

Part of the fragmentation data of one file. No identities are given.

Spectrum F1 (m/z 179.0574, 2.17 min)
data = [(164.0340,25),(179.0575,100)]
